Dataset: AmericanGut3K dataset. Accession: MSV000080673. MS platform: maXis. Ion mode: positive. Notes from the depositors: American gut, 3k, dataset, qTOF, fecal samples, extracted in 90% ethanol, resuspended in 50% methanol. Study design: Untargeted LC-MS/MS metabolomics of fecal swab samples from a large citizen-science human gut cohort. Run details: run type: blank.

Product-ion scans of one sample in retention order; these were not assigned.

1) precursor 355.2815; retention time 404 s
Peak m/z,RA %
117.0939,5
123.1156,6
124.9988,4
131.0936,6
133.1008,4
145.1033,5
147.0882,8
169.1991,5
313.2959,9
331.2498,5
331.3025,18
331.7264,4
332.3014,4
333.7787,8
355.2805,100

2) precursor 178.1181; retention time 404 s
Peak m/z,RA %
91.0521,25
119.0490,100

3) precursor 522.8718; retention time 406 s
Peak m/z,RA %
115.9568,64
133.0825,56
156.1462,41
159.1206,62
164.9229,49
177.1201,100
221.1414,82
243.2876,54
285.9469,49
295.0088,56
451.8459,62
462.9143,41
479.3153,77
479.4451,64
520.1337,49

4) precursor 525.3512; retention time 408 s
Peak m/z,RA %
89.0611,15
127.1424,7
133.0862,14
152.0763,9
174.0334,9
175.1342,13
177.1153,13
198.1129,9
242.2818,11
300.0645,10
421.1904,10
445.0116,9
463.2486,7
507.4551,8
509.4128,28
514.3567,8
523.3395,13
525.3503,100

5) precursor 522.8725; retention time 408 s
Peak m/z,RA %
89.0599,59
113.0815,53
175.1295,81
223.0589,66
304.8206,75
320.2211,78
343.2242,84
429.3671,66
445.2779,50
456.9561,100
465.2218,88
482.7330,81
505.3282,56
520.2844,88

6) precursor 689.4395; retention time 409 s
Peak m/z,RA %
278.2831,8
307.0124,12
325.2781,7
357.0113,7
486.2373,8
504.2398,9
520.4773,10
522.5258,12
535.3505,15
546.5473,12
552.5383,34
553.5471,8
635.0605,10
643.4491,8
668.0302,8
682.3575,7
686.4711,13
689.4413,100

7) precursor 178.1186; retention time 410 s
Peak m/z,RA %
91.0537,13
119.0473,18
120.0537,6
125.0342,5
159.0325,7
159.9711,5
178.1225,100

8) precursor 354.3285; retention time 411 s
Peak m/z,RA %
99.0667,28
113.0674,20
118.0666,22
127.0954,18
191.1415,19
223.1766,22
301.2435,12
311.1851,18
313.2881,16
331.3084,100
337.2570,18
349.3164,22
352.2313,19

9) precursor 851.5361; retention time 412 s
Peak m/z,RA %
87.0439,7
220.0269,8
242.2930,8
285.2777,7
292.3003,7
433.8509,10
457.2391,8
462.1644,9
654.9027,9
686.4510,7
734.3759,9
747.4764,7
805.5133,14
847.6157,10
847.8374,7
848.1011,7
848.5323,8
851.5295,100

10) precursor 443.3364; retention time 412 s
Peak m/z,RA %
176.1348,8
351.1685,6
370.3076,6
385.2958,9
443.3331,100

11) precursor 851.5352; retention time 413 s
Peak m/z,RA %
87.0459,10
189.0965,3
219.1198,4
238.1566,3
299.0545,4
419.4841,5
631.3502,3
678.9828,3
696.3911,3
702.5160,3
805.5358,7
806.5226,7
826.5351,3
847.5671,8
848.5783,3
849.4178,5
849.5702,3
851.5341,100

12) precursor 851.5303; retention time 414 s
Peak m/z,RA %
87.0435,6
200.1692,3
244.9274,3
355.2711,4
362.3074,5
466.1854,3
487.3135,6
495.2563,4
736.9416,4
747.4913,5
805.5358,13
806.5271,8
845.0508,3
847.5772,4
848.5815,6
849.5097,4
849.5610,4
851.5337,100

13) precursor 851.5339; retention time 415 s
Peak m/z,RA %
87.0439,5
117.0899,2
121.1062,4
128.0613,3
204.1330,2
226.1164,4
247.0305,3
285.2470,3
293.1880,4
575.3393,2
805.5529,4
806.5389,6
807.5276,2
813.5623,3
831.4276,3
847.5798,8
849.5987,8
851.5336,100

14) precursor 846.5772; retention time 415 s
Peak m/z,RA %
87.0446,62
124.0186,22
198.9834,30
210.0771,25
284.1543,18
299.2594,18
311.2326,28
437.1823,19
477.2385,20
482.2505,20
521.2468,22
701.2478,23
747.4810,29
749.0714,22
803.0920,22
805.5298,48
840.1763,21
846.5828,100

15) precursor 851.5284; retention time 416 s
Peak m/z,RA %
87.0437,7
117.0949,6
123.0434,6
167.1792,6
192.9236,7
207.2208,5
233.1234,7
242.2879,7
266.1339,5
305.1893,6
547.3081,6
551.1135,5
727.5323,7
793.3799,5
805.5364,7
847.5976,13
848.5822,8
851.5298,100

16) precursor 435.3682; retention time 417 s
Peak m/z,RA %
87.0460,11
98.9830,100
100.9873,11
116.9953,10
133.0854,8
138.9879,12
182.9545,8
267.8844,9
283.2614,7
305.2448,7
356.3404,10
414.9629,7
422.3549,7

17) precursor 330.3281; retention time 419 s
Peak m/z,RA %
117.0775,38
163.0928,38
169.1926,39
196.9965,33
211.0757,26
257.0442,25
258.8658,21
265.2535,39
286.3135,37
312.3296,100
328.3229,33

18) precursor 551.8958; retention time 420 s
Peak m/z,RA %
95.0847,39
117.0921,38
119.0850,44
213.0629,48
215.1468,100
285.2188,48
313.1913,42
366.7798,45
368.9957,33
413.9327,35
432.4646,33
446.3995,58
455.9154,45
503.2859,33
534.3949,74
535.3896,62
543.3535,36
544.3867,33

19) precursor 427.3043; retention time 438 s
Peak m/z,RA %
120.9875,4
155.0630,4
158.0993,5
177.0937,4
202.0437,3
208.1706,5
260.2263,3
275.1751,5
301.1387,5
336.3223,3
349.1419,4
365.9925,3
369.1165,5
381.2510,3
410.3067,6
411.3285,4
424.7375,4
427.3025,100

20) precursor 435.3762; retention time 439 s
Peak m/z,RA %
85.0997,7
98.9838,100
102.1277,6
193.1530,8
213.0011,8
266.9428,4
267.1689,8
281.8001,6
294.3051,4
313.0025,5
347.2983,8
351.1921,4
357.2291,5
372.8076,6
404.2680,4
411.2868,5
416.2220,4
433.3047,6

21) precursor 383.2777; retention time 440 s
Peak m/z,RA %
97.9692,7
123.1177,5
128.1116,6
169.0322,5
303.2722,5
351.8387,5
354.3885,6
366.3798,11
368.3916,4
383.2788,100

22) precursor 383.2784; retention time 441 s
Peak m/z,RA %
109.0997,5
165.1649,5
237.1123,5
324.2846,6
333.3510,4
336.7280,5
338.3721,7
342.8730,6
354.3785,6
366.3839,9
368.3852,13
377.9173,4
379.9497,6
381.1981,5
381.3209,4
383.2818,100

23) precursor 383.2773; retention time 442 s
Peak m/z,RA %
121.0583,5
134.1022,4
198.1915,4
205.1409,4
213.1639,7
296.1763,3
305.8091,3
321.3219,6
322.3235,6
333.6888,3
340.0540,5
361.8627,4
364.8837,3
367.3736,6
368.3917,11
379.7359,3
381.1817,5
383.2781,100

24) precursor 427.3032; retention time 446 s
Peak m/z,RA %
83.0894,12
165.0965,5
177.1328,6
315.1207,5
347.3141,11
376.0909,5
392.3959,7
409.3137,5
427.3030,100

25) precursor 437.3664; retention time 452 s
Peak m/z,RA %
85.1025,4
98.9845,100
99.1174,2
116.9942,9
248.0331,3
264.1437,3
267.1706,4
312.1426,6
348.7896,3
397.7361,5
435.3629,2

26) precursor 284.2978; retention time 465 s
Peak m/z,RA %
79.0541,2
83.0846,3
88.0749,3
97.0654,2
99.1179,2
101.0813,3
102.0898,2
111.1166,2
133.0838,3
135.1183,2
163.1532,2
228.1785,2
232.8745,2
247.2350,2
284.2959,100

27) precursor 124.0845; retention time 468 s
Peak m/z,RA %
83.0596,12
124.0864,100

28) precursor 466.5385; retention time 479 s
Peak m/z,RA %
86.1055,8
121.1043,7
137.1325,8
171.1402,9
177.1582,10
213.0078,9
223.0598,12
227.0479,8
234.0754,6
264.7657,9
316.1604,8
341.2858,15
342.2819,5
344.8108,8
433.3719,8
463.4973,5
464.2458,6
466.5385,100

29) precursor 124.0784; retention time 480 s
Peak m/z,RA %
123.0905,22
124.0254,5
124.0857,100

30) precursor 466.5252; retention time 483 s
Peak m/z,RA %
93.0695,5
116.9987,13
121.0996,6
123.1166,6
190.1678,4
207.2099,6
216.1854,6
227.0465,5
242.2478,7
270.3191,4
274.1103,6
283.1685,5
297.0840,5
314.2757,5
316.1592,5
421.3154,7
449.3589,6
466.5315,100

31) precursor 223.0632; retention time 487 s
Peak m/z,RA %
123.0498,21
124.9334,16
155.9772,24
164.0782,10
180.9704,15
182.9595,12
190.9998,13
192.9973,25
200.9740,50
207.0333,16
209.0131,14
210.0157,36
223.0604,100

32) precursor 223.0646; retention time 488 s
Peak m/z,RA %
95.0403,9
121.0679,12
130.9417,9
137.0115,12
149.0481,10
149.1279,10
156.9820,15
177.9594,24
182.9616,11
191.0018,27
191.9999,12
194.1138,12
196.9761,22
200.9741,25
207.0338,22
209.0122,49
210.9919,10
223.0612,100

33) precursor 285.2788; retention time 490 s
Peak m/z,RA %
85.1042,22
97.1001,26
99.1214,17
100.0788,22
111.1156,11
129.0127,14
181.1581,15
215.1966,11
239.1948,12
244.1275,19
269.2103,10
285.2825,100

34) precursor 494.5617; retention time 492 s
Peak m/z,RA %
98.9843,10
133.0824,7
159.1143,6
175.1461,7
203.9440,5
208.2070,10
252.0500,7
263.2381,5
267.1787,6
278.9716,5
302.8238,6
358.1039,5
427.3658,8
453.3221,7
490.6722,5
491.4567,5
492.5529,11
494.5656,100

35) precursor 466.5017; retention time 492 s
Peak m/z,RA %
101.0571,8
107.0848,7
126.0247,10
189.1708,10
195.1228,9
203.1754,6
213.1671,7
242.2443,5
252.1019,6
265.1215,10
341.2901,14
342.2945,7
393.2385,6
420.7419,10
441.8571,7
464.0631,6
464.3807,6
466.5006,100

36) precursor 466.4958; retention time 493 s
Peak m/z,RA %
85.0992,65
89.0605,91
117.0885,62
126.0196,79
133.0855,79
135.1161,79
160.1232,82
184.1341,62
190.1677,53
196.1232,59
222.0749,76
227.1310,65
231.2050,62
342.8200,100
357.0692,53
369.3060,62
443.2780,68
445.4679,65

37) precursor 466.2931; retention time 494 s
Peak m/z,RA %
98.9837,100
101.0623,49
141.1240,43
173.0913,34
179.0541,30
189.1592,42
239.1319,38
294.1609,28
299.0533,34
300.0873,34
320.1779,27
341.2563,43
341.2871,65
342.2863,31
343.2930,33
394.3955,27
423.3477,35
463.1257,34

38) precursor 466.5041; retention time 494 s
Peak m/z,RA %
79.0557,9
120.0780,8
126.0323,9
188.9356,7
197.1939,6
197.9716,5
199.1364,5
221.1176,5
221.1538,8
225.0426,5
229.1030,6
242.2450,5
299.0634,4
407.2880,6
420.2793,6
449.2627,9
464.2892,6
466.4977,100

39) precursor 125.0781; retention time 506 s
Peak m/z,RA %
83.0590,84
108.0560,100

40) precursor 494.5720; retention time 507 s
Peak m/z,RA %
88.0796,8
97.1005,5
98.9837,19
139.1439,4
177.1077,6
239.0416,4
249.2511,4
267.1741,7
319.1411,5
376.3302,5
432.0931,3
436.3609,4
438.0344,3
441.8436,5
462.3936,4
492.4903,4
492.5622,6
494.5658,100

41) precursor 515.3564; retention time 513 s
Peak m/z,RA %
87.0429,9
89.0641,9
98.9865,21
101.0940,14
115.0716,9
199.1597,9
215.1667,10
228.2012,9
283.2643,15
323.1184,14
350.3438,11
409.8214,9
430.2368,10
512.5032,17
513.3856,12
513.4938,23
513.5306,21
515.3551,100

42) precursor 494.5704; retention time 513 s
Peak m/z,RA %
98.9850,14
157.1256,3
171.1153,3
187.0298,3
219.2095,3
226.1670,3
263.1871,3
267.1740,10
284.1880,3
338.2417,3
436.3564,3
445.4234,3
452.9247,3
485.2762,3
492.4728,4
492.5052,5
492.5522,4
494.5683,100

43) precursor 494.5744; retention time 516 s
Peak m/z,RA %
85.1026,48
95.0866,35
98.9853,100
133.0885,41
137.1091,30
149.0746,35
171.0088,47
205.1527,42
243.1285,38
283.1722,35
299.7938,27
303.9984,35
339.8983,39
341.2967,35
433.8144,30
435.3670,56
442.1811,31

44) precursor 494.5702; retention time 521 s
Peak m/z,RA %
97.0927,5
98.9846,32
111.0801,6
119.0844,5
124.0415,5
170.2031,7
194.9414,6
251.2121,8
267.1760,7
270.3145,5
331.1888,7
333.3082,6
453.3276,11
473.4494,9
477.7641,6
492.5072,5
492.5461,14
494.5655,100

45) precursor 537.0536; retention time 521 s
Peak m/z,RA %
87.0433,24
101.0942,11
117.0882,22
123.0800,9
175.1365,16
233.1719,19
273.1949,13
282.2786,100
283.2843,27
291.2173,12
299.0575,20
310.3139,13
346.1504,9
355.0688,10
363.1754,12
371.1031,22
436.3717,9
518.4924,11

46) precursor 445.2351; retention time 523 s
Peak m/z,RA %
85.0982,9
121.1039,11
139.0377,8
139.1519,7
161.1337,9
163.9178,8
165.0970,10
206.1928,8
219.1003,10
226.0439,16
233.9693,11
290.2859,9
317.1830,8
333.2500,11
341.1989,9
443.3044,10
443.3482,26
445.2395,100

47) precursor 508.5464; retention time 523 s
Peak m/z,RA %
98.9833,5
119.0493,4
176.1321,4
183.2143,5
225.1211,4
226.1681,5
253.9780,5
254.2467,4
256.2648,17
281.2240,4
327.2794,5
341.3143,4
436.3977,5
448.1095,4
463.9332,4
491.0139,4
496.1575,5
508.5498,100

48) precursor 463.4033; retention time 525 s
Peak m/z,RA %
98.9839,100
116.9931,7
133.1020,9
195.1230,9
208.0706,13
223.0616,7
235.1401,7
236.9249,10
243.2089,13
253.8276,7
289.1184,7
299.0654,10
300.0654,11
307.2304,8
405.2619,7
444.3839,8
461.3131,7
461.4876,10

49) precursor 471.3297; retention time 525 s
Peak m/z,RA %
115.0754,6
123.1183,7
171.0166,5
245.2216,7
297.1821,9
312.2692,8
331.1446,6
334.3156,5
369.7159,5
375.3731,6
400.3829,7
428.3724,6
432.3584,6
468.3518,7
468.4529,8
468.5407,6
469.4402,7
471.3315,100

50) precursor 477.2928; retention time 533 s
Peak m/z,RA %
98.9843,100
157.1200,11
199.1431,11
253.0435,17
267.1737,38
309.1135,19
350.8061,10
365.0995,14
365.1646,99
419.2359,18
421.1807,12
421.2261,64
422.2330,22
429.2426,11
435.3597,34
475.3352,16
475.3878,13
475.4964,22

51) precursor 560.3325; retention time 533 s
Peak m/z,RA %
84.0439,100
87.0422,20
124.0884,23
137.0071,10
166.1103,12
175.1322,26
195.0963,9
199.0928,9
206.8731,9
259.9901,10
282.2781,8
328.2476,9
373.1914,11
449.1383,12
515.3065,18
516.3277,13
545.3616,10
558.5172,9

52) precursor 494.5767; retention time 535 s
Peak m/z,RA %
85.1007,27
87.0426,23
98.9840,100
106.0379,31
177.1150,35
179.1766,32
198.1223,26
226.2189,36
239.1699,35
283.1802,47
358.2829,24
435.3875,40
436.3563,24
440.8396,24
453.3378,54
477.2892,27
479.3017,24
492.5507,71

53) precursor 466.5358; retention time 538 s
Peak m/z,RA %
98.9835,22
133.0815,11
152.1116,8
177.1469,7
220.0520,8
225.0402,8
256.0365,10
259.9821,8
267.1825,11
299.0739,8
323.2695,6
349.2238,7
364.2133,8
399.2514,8
447.2722,8
463.2666,8
464.4846,12
466.5293,100

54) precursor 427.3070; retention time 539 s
Peak m/z,RA %
84.0469,10
87.0434,7
98.1018,7
119.0848,9
146.9090,6
149.0962,8
163.1176,8
165.0926,7
189.0747,10
191.1043,6
193.1954,6
217.1053,11
218.0109,7
262.2559,6
381.1896,6
382.3354,6
410.4433,8
427.3010,100

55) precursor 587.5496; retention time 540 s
Peak m/z,RA %
87.0430,8
154.0863,8
185.1163,6
189.1582,11
195.1479,6
214.0348,6
247.1760,8
322.0744,8
373.9643,7
389.2906,10
455.9844,6
465.3534,7
475.1929,10
577.0273,7
585.3256,8
585.5610,8
586.0475,14
587.5524,100

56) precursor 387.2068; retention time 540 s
Peak m/z,RA %
83.0831,22
95.0862,22
99.0791,28
168.0747,20
275.1767,20
283.1552,30
327.1333,25
338.3389,20
338.3768,25
339.3384,25
341.1928,82
369.3975,18
374.6906,35
385.2563,100
385.3200,24

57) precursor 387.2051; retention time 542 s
Peak m/z,RA %
166.1282,12
205.1331,19
215.1464,24
225.0405,24
227.0197,15
238.2237,16
338.3762,12
339.3465,42
342.1898,16
368.3966,47
384.7081,19
385.2549,100
385.2934,33

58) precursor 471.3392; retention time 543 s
Peak m/z,RA %
87.0543,54
93.0647,87
108.0862,84
121.0234,57
192.1106,46
233.1145,89
264.2475,57
407.3174,68
423.7422,43
424.3390,54
468.3650,81
469.3372,81
469.4113,81
469.4600,100
469.5468,51

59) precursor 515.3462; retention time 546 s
Peak m/z,RA %
98.9839,22
179.1035,7
186.1531,6
197.1840,10
239.2373,8
256.2616,7
270.9309,6
364.1764,6
384.7414,5
435.7517,6
501.5064,6
512.1268,6
512.3642,8
512.4112,12
512.5060,17
513.3817,9
513.5120,5
515.3513,100

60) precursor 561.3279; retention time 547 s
Peak m/z,RA %
87.0448,1
124.0871,2
209.9119,1
281.2963,14
282.2794,83
283.2802,5
284.2923,1
299.2590,1
299.3053,12
309.3258,17
309.9734,1
310.3114,100
311.3109,3
327.3342,12
515.3106,1
516.3283,1
559.3791,11
559.5059,1

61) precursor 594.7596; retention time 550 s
Peak m/z,RA %
81.0311,8
87.0428,9
117.0895,24
157.1201,22
173.1263,7
191.1288,9
264.2704,11
291.2169,11
308.2946,12
310.3113,100
311.3159,18
326.3349,9
327.3390,23
331.2392,9
576.5747,10
577.5541,8
591.3964,12
591.8511,9

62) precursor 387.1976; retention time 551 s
Peak m/z,RA %
97.0651,4
98.9768,7
112.1199,7
114.0866,8
183.0654,9
223.1687,9
266.9956,5
270.9259,4
299.0574,4
305.1720,5
340.2881,5
342.1898,4
368.3665,6
370.3752,4
385.2592,34
385.2977,17
385.3528,6
387.1969,100

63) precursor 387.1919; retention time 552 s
Peak m/z,RA %
179.1800,11
200.1398,14
269.2683,13
283.1524,20
297.1993,13
323.3286,12
324.3684,22
338.3405,26
339.3435,47
341.1878,24
342.0650,11
342.1953,14
342.2334,22
351.3156,19
383.0316,14
385.1927,12
385.2527,100
385.3402,32

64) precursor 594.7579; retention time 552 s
Peak m/z,RA %
81.0319,11
87.0435,14
117.0867,15
137.0979,13
175.1306,63
186.1263,48
209.1490,12
215.1479,13
233.1716,23
286.1589,16
292.3027,16
309.3261,27
310.3078,100
327.3409,30
384.7429,11
591.0766,12
591.3370,13
591.5743,12

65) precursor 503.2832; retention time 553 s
Peak m/z,RA %
84.0438,6
151.1457,6
165.0919,9
169.0999,9
191.8996,7
203.1051,7
219.1769,8
241.1048,9
295.2104,6
411.2653,6
431.3999,6
457.2810,14
457.4308,8
464.8283,6
486.4006,6
501.3847,17
501.5129,13
503.2850,100

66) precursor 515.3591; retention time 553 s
Peak m/z,RA %
87.0379,11
98.9843,16
111.1189,13
165.1003,16
167.0734,9
168.9227,11
190.9053,17
202.0817,10
252.2687,10
271.2884,12
284.1785,11
412.2250,9
431.3511,34
432.3530,20
469.3085,19
512.4977,13
513.4998,17
515.3565,100

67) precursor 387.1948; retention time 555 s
Peak m/z,RA %
122.1013,5
225.0429,4
279.0758,4
283.3215,3
284.1692,6
338.3669,6
339.3365,6
341.1945,10
341.3514,4
342.1931,10
351.1166,5
385.1743,4
385.2557,36
385.3400,5
387.1997,100

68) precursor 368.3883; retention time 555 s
Peak m/z,RA %
84.0438,8
123.1196,7
150.0854,9
175.1353,7
183.1874,22
184.1681,7
197.1580,8
207.1351,6
235.1746,6
303.0219,9
312.3198,7
321.9887,11
349.3130,7
351.2464,8
355.0673,10
365.1295,7
366.3688,19
368.3916,100

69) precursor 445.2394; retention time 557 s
Peak m/z,RA %
81.0682,5
176.0779,7
243.9851,6
284.1147,7
292.2041,6
399.2304,9
418.3427,5
439.1542,4
442.3180,5
442.3989,5
443.2750,9
443.3208,12
443.4008,5
445.2415,100

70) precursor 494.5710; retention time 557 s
Peak m/z,RA %
87.0428,3
98.9852,14
119.0831,4
162.9012,4
253.1918,4
325.1561,4
339.2921,4
341.7993,4
412.7845,4
449.3980,4
453.3238,4
457.3405,4
465.3880,4
466.3397,7
478.4340,4
492.2998,5
492.5539,12
494.5651,100

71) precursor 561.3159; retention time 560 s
Peak m/z,RA %
87.0444,5
117.0924,4
124.0817,13
167.1426,6
281.2965,9
282.2773,86
283.2821,4
299.3009,11
307.1768,7
310.3101,100
327.3405,13
337.2739,4
357.1726,5
469.3172,6
515.3286,9
558.5443,6
559.3825,46
559.5233,19

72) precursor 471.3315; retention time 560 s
Peak m/z,RA %
81.0673,4
83.0850,6
97.0994,6
159.1128,5
161.1147,6
187.0561,5
225.1070,5
251.0462,9
266.9965,4
284.8143,6
288.1786,6
329.1695,5
332.8344,4
456.4599,5
468.4177,12
469.2389,6
469.3233,6
471.3290,100

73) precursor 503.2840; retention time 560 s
Peak m/z,RA %
81.0289,5
98.9809,9
109.1015,5
121.0990,5
266.2852,5
273.0654,5
273.2191,6
297.2068,5
305.2914,5
399.2444,5
430.3758,4
457.2678,5
458.2744,8
500.3866,8
501.3451,19
501.3870,14
501.4996,5
503.2805,100

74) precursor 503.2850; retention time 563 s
Peak m/z,RA %
87.0386,6
98.9861,6
117.0900,8
129.0316,6
133.0714,6
134.1078,6
160.1182,7
165.0341,8
168.9155,9
331.1340,5
333.1978,8
338.9503,6
451.1179,5
457.2792,16
500.3822,7
501.3378,19
501.3862,10
503.2879,100
